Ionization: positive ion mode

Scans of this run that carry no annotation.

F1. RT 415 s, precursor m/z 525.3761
{"mz": [525.376,185.078,142.939,115.036,433.330,522.599,523.350,186.081,434.331,165.089,363.287,313.167,523.600,523.309,160.947,133.102,523.243],
 "height": [100,18,13,4,3,3,2,2,1,1,1,1,1,1,1,1,1]}

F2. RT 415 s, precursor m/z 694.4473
{"mz": [694.449,439.318,691.506,691.315,440.323,137.058,692.317,659.282,395.277,177.091,692.505,692.450,399.324,191.109,165.090,140.069,401.300,692.602,163.075,164.918,97.103,524.509,255.214,165.166,198.968,123.042,415.334,121.102],
 "height": [100,22,18,10,9,8,8,7,7,6,5,5,5,4,4,3,3,3,3,3,3,3,3,3,3,3,3,3]}

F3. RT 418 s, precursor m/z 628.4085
{"mz": [628.408,164.920,625.040,162.907,142.937,89.060,625.411,136.921,133.086,624.882,177.946,301.211,626.389,625.312,626.035,336.130,541.295,190.953,235.131],
 "height": [100,5,2,2,2,1,1,1,1,1,1,1,1,1,1,1,1,1,1]}

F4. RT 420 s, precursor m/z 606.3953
{"mz": [606.395,142.939,527.278,213.929,115.962,603.447,195.922,236.944,133.976,198.974,164.922,197.917,521.258,156.988,215.924,177.954,423.259,269.041],
 "height": [100,25,3,2,2,1,1,1,1,1,1,1,1,1,1,1,1,1]}

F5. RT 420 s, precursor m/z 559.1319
{"mz": [559.129,357.064,225.058,355.068,223.066,177.118,133.086,557.298],
 "height": [100,8,6,4,4,3,3,3]}

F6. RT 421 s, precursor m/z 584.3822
{"mz": [584.382,164.921,558.015,581.346,142.940,133.085,421.230,166.915,442.270,210.113,144.076,423.235],
 "height": [100,16,3,1,1,1,1,1,1,1,1,1]}

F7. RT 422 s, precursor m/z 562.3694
{"mz": [562.369,560.134,559.129,166.091,560.405,310.314,133.085,485.359,144.078,559.370,560.545,560.358,97.103,421.239],
 "height": [100,6,5,1,1,1,1,1,1,1,1,1,1,1]}

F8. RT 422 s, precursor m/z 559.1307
{"mz": [559.131,144.080,557.282,557.390,301.055,165.090],
 "height": [100,10,9,9,6,6]}

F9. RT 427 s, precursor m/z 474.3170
{"mz": [474.314,307.109,363.170,251.048,209.079,117.959,364.175,151.075,145.099,471.344],
 "height": [100,32,24,24,9,9,7,7,7,6]}

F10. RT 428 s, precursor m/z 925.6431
{"mz": [925.644,922.010,923.012,924.016,164.920,304.837,305.135],
 "height": [100,54,22,3,3,2,2]}

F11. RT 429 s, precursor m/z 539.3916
{"mz": [539.390,199.095,115.037,198.976,142.937,537.263,355.069,445.214,312.298,237.112,285.010,447.347,311.295,497.275,356.076,537.322,448.351,353.172,293.128,282.276,257.269],
 "height": [100,20,8,4,3,3,2,2,2,2,2,2,2,2,2,2,1,1,1,1,1]}

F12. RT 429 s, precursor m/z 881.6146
{"mz": [881.617,204.088,142.940,366.136,459.128,138.055,264.271,879.589,518.492,536.508,537.516],
 "height": [100,8,4,3,3,3,2,2,2,2,2]}

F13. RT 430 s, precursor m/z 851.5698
{"mz": [851.569,164.920,482.334,484.353,714.478,142.939,384.782],
 "height": [100,7,5,4,4,4,4]}

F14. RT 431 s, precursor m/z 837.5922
{"mz": [837.592,142.940,574.509,835.578,164.922,264.845,834.562,339.159,213.124,482.346],
 "height": [100,6,3,3,3,3,2,2,2,2]}

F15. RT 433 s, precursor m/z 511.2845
{"mz": [142.938,155.010,283.261,176.993,194.999,256.264,144.935,284.268,173.025,509.273,340.286,160.948,509.325,314.281],
 "height": [100,18,14,11,11,9,8,6,6,5,5,4,4,4]}

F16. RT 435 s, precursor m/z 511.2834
{"mz": [142.938,155.010,176.993,256.262,283.262,339.292,508.274,195.000,229.045,173.021,123.114],
 "height": [100,22,15,14,14,9,8,7,6,5,5]}

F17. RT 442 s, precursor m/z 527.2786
{"mz": [142.938,437.206,198.973,525.479,341.305,527.274,524.612,438.212,97.101],
 "height": [100,28,15,12,10,7,6,5,5]}

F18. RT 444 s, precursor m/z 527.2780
{"mz": [142.938,437.207,198.974,525.482,341.303,527.278,144.936,184.887,438.211,149.132],
 "height": [100,40,31,22,13,11,8,6,6,5]}

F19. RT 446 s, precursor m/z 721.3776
{"mz": [721.379,685.432,142.940,204.085,164.921,138.054,264.272,607.387,719.555,313.274,133.099,719.466,309.299],
 "height": [100,20,8,5,4,3,3,3,3,2,2,2,2]}

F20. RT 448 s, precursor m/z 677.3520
{"mz": [677.351,142.938,507.275,264.846,557.399,675.513,127.038,314.283,520.337,607.404,495.268,674.499,89.062,407.142],
 "height": [100,6,4,3,3,2,2,2,2,2,2,2,2,2]}

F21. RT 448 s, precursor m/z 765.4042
{"mz": [765.405,763.492,762.488,464.286,763.573,645.446,142.938,164.926,101.071,369.345,326.816,336.123,133.084,195.002,148.004],
 "height": [100,5,4,4,3,2,2,2,2,2,2,2,2,2,2]}

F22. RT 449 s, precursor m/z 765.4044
{"mz": [765.405,762.467,763.470,763.546,101.069,339.268,464.285,148.002,164.919,496.178,284.816,437.193,133.083,256.130],
 "height": [100,6,4,3,2,2,2,2,2,1,1,1,1,1]}

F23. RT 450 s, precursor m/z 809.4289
{"mz": [809.431,180.103,303.171,184.073,586.282,304.175,552.541,791.477,489.320,666.396,461.194,297.123,501.320,311.294,553.540,792.483,807.575,181.106,668.388,667.395,283.109,529.249,142.939,462.200,502.319],
 "height": [100,32,31,26,11,11,8,8,7,7,6,6,5,5,5,4,4,3,3,3,3,3,3,3,3]}

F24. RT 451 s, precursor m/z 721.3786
{"mz": [721.379,685.435,422.058,204.087,138.056,142.939,663.455,686.439,381.041,164.919,607.385,264.271,495.272,551.333,423.060,186.075,719.444,308.302,718.480,96.091,548.543,366.139,518.493],
 "height": [100,14,3,2,2,2,2,2,2,2,2,2,2,1,1,1,1,1,1,1,1,1,1]}

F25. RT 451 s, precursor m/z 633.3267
{"mz": [633.327,630.428,631.431,513.373,336.124,311.297],
 "height": [100,8,4,2,2,2]}

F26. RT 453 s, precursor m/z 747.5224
{"mz": [747.520,745.484,664.472,369.354,164.921,308.298,744.497,306.278,745.550,163.148,119.086,685.436,184.072],
 "height": [100,5,4,4,3,3,3,3,2,2,2,2,2]}

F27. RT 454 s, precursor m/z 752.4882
{"mz": [752.486,164.922,529.248,750.476,749.525,142.939,166.091,144.075,748.528],
 "height": [100,9,9,7,7,6,4,4,4]}

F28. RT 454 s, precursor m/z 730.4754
{"mz": [730.475,686.438,687.438,685.432,688.447,184.076,715.495,727.515,164.924,529.252,198.975,727.466,653.390,195.002],
 "height": [100,27,7,4,2,2,2,2,2,2,2,2,1,1]}

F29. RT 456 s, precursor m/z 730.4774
{"mz": [730.476,686.440,687.443,685.439,164.918,688.449,437.206,727.470,232.132],
 "height": [100,85,26,12,5,5,4,4,3]}

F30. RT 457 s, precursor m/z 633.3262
{"mz": [633.326,513.374,631.423,553.368,582.148,333.119,573.273,329.245,437.208],
 "height": [100,3,1,1,1,1,1,1,1]}

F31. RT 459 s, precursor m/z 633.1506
{"mz": [633.150,357.067,333.120,355.067,356.072,513.375,281.051,223.063,358.069,225.058,287.009,301.063,283.047,73.046,345.114,268.998,631.467,224.063,299.061,373.094,300.062,285.010,343.013,286.011,431.089,359.031,267.002,514.379],
 "height": [100,7,4,4,3,3,3,3,2,2,2,2,1,1,1,1,1,1,1,1,1,1,1,1,1,1,1,1]}

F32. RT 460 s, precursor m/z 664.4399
{"mz": [495.266,664.436,551.328,607.389,439.202,496.269,552.331,608.396,553.333,383.143,497.273,311.296,440.205,529.255,384.143,369.357,609.401,136.061,662.469,164.923,498.282,661.422,198.975,236.948,662.424,495.201,661.481,437.202],
 "height": [100,94,79,43,37,35,33,17,10,10,9,9,8,6,5,4,4,4,3,3,2,2,2,2,2,2,2,2]}

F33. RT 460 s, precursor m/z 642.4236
{"mz": [642.424,213.932,115.963,156.992,236.947,357.278,195.922,640.406,421.244,453.278,121.013,639.455,639.397,437.219,144.078,217.100,283.265,166.919,312.294,164.920],
 "height": [100,3,3,2,2,2,1,1,1,1,1,1,1,1,1,1,1,1,1,1]}

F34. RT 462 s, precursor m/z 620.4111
{"mz": [540.006,477.990,558.017,620.411,393.970,475.994,455.988,415.974,413.977,541.010,331.954,351.961,373.963,289.943,353.957,395.967,457.984,291.939,269.937,333.950,559.016,311.949,329.958,349.966,287.948,290.928,352.944,478.986],
 "height": [100,39,32,27,21,21,19,14,13,11,10,9,6,5,5,5,5,4,4,4,4,4,4,4,3,3,3,3]}

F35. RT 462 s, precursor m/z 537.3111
{"mz": [537.310,282.280,142.939,283.302,195.003,309.274,246.950,281.300,523.462,184.889],
 "height": [100,24,10,6,6,5,5,5,4,4]}

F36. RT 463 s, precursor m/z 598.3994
{"mz": [598.396,109.101,219.177,529.296,529.251,385.355,437.215,595.429,164.915,142.935,311.313,596.595,313.276,595.391],
 "height": [100,1,1,1,1,1,1,1,1,1,1,1,1,1]}

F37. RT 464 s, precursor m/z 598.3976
{"mz": [598.398,385.364,164.920,219.174,529.268,177.110,595.439,135.115,144.935,250.921,581.397,142.939],
 "height": [100,3,3,2,2,2,2,2,2,2,2,2]}

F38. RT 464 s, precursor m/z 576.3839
{"mz": [576.384,164.920,89.060,557.455,217.086,537.301,321.278,279.226,515.402,426.345,537.420,282.280,257.190],
 "height": [100,2,2,2,1,1,1,1,1,1,1,1,1]}

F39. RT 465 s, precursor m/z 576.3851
{"mz": [576.385,164.921,482.377,217.088,559.465,184.891,216.080,573.040,335.075,142.937,305.232,573.422,291.086,483.390],
 "height": [100,4,3,3,2,2,2,2,2,2,2,2,2,2]}

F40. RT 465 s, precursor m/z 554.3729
{"mz": [554.370,142.938,551.634,198.974,552.638,550.635,165.090,133.087,552.391,166.093,155.013,217.089,144.932,443.386,463.223,110.103],
 "height": [100,33,33,4,4,4,3,2,2,2,1,1,1,1,1,1]}

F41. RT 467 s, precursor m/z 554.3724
{"mz": [554.373,551.631,142.938,552.635,550.628,165.090,463.220,552.582,216.983,198.974,209.130,121.101,217.087,551.392,299.349],
 "height": [100,60,55,14,7,4,4,4,4,3,3,2,2,2,2]}

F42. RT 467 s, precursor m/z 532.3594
{"mz": [532.358,195.003,198.974,437.207,142.939,529.292,176.994,339.291,529.253,282.279,438.210,530.288,441.245,81.072,340.298,395.182,89.062,216.984],
 "height": [100,23,21,20,14,12,11,10,8,7,6,5,3,2,2,2,2,2]}

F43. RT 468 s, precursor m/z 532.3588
{"mz": [532.356,195.003,437.207,142.939,282.279,198.975,339.289,529.290,530.299,529.249,176.993,299.310,340.293,438.199,281.295,256.259,216.987,269.039],
 "height": [100,77,68,62,58,51,44,39,24,20,18,14,12,10,9,6,6,6]}

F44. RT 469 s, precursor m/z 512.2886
{"mz": [142.939,339.290,510.344,340.290,98.985,155.009,173.021,111.118,197.002,510.277,123.044,135.117,341.298,149.132,123.116],
 "height": [100,97,83,16,14,11,6,5,5,5,5,5,5,4,4]}

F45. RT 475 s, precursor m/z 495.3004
{"mz": [495.301,155.009,339.295,184.890,98.984,247.246,111.117],
 "height": [100,38,11,11,8,6,5]}

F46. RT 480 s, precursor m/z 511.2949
{"mz": [339.291,142.939,340.293,155.010,195.005,508.272,173.021,341.300,83.087,121.102,98.985,95.085,109.102,265.249,97.099,107.085,247.237,238.785,111.115,256.269,144.931,184.889,228.231,313.277,283.265,135.118],
 "height": [100,34,24,11,8,7,6,5,5,5,5,4,4,4,3,3,3,3,3,3,3,3,2,2,2,2]}

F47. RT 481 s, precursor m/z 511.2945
{"mz": [339.289,142.939,340.293,173.022,155.010,98.984,508.274,265.254,135.117,247.058,176.993,149.133,256.265,195.003,509.272,341.298,121.101,314.279,137.001,123.119,81.071,416.230,247.239,83.089],
 "height": [100,34,25,9,9,9,5,5,5,4,4,3,3,3,3,3,3,3,2,2,2,2,2,2]}

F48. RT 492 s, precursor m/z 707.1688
{"mz": [707.169,184.074,357.069,534.527,704.622,164.922,355.069,361.020,705.532,431.086,705.451,224.064,535.532,356.069,705.626,536.540,432.084,299.066,185.073,225.058,341.018,430.090,149.136,282.049,223.062,690.652,119.087,167.057],
 "height": [100,11,8,7,6,5,5,4,4,3,3,3,3,3,2,2,2,2,2,2,2,2,2,2,2,2,2,2]}

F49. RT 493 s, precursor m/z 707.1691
{"mz": [707.168,357.068,355.069,356.072,223.065,299.061,343.019,287.007,267.000,431.084,361.025,184.072,225.057,373.102,359.031,224.069,281.051,283.047,704.620,358.070,285.010,430.090,360.027,371.102,705.536,301.060,372.107,534.518],
 "height": [100,6,5,4,2,2,2,2,2,2,2,2,2,2,2,2,2,2,1,1,1,1,1,1,1,1,1,1]}

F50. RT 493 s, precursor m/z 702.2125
{"mz": [355.071,223.064,356.072,299.063,281.052,371.101,359.029,285.012,429.089,341.017,357.068,225.044,267.000,342.019,297.083,416.317,224.066,373.097,300.063,149.045,445.124,207.034,430.091,343.017,184.072,360.031,323.274,431.084],
 "height": [100,43,38,30,28,26,26,23,23,21,21,17,16,13,12,11,10,10,10,10,9,8,8,8,8,7,7,7]}

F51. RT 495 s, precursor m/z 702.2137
{"mz": [355.071,223.064,356.072,299.063,429.086,341.019,281.051,285.008,359.031,357.068,225.045,267.000,430.088,533.283,416.315,224.066,360.026,341.284,417.324,371.100,300.064,149.045,184.072,323.271,297.082,342.017,534.527,195.003],
 "height": [100,52,44,33,29,29,29,29,27,26,23,20,17,16,14,13,13,12,12,12,11,11,11,10,9,8,8,7]}
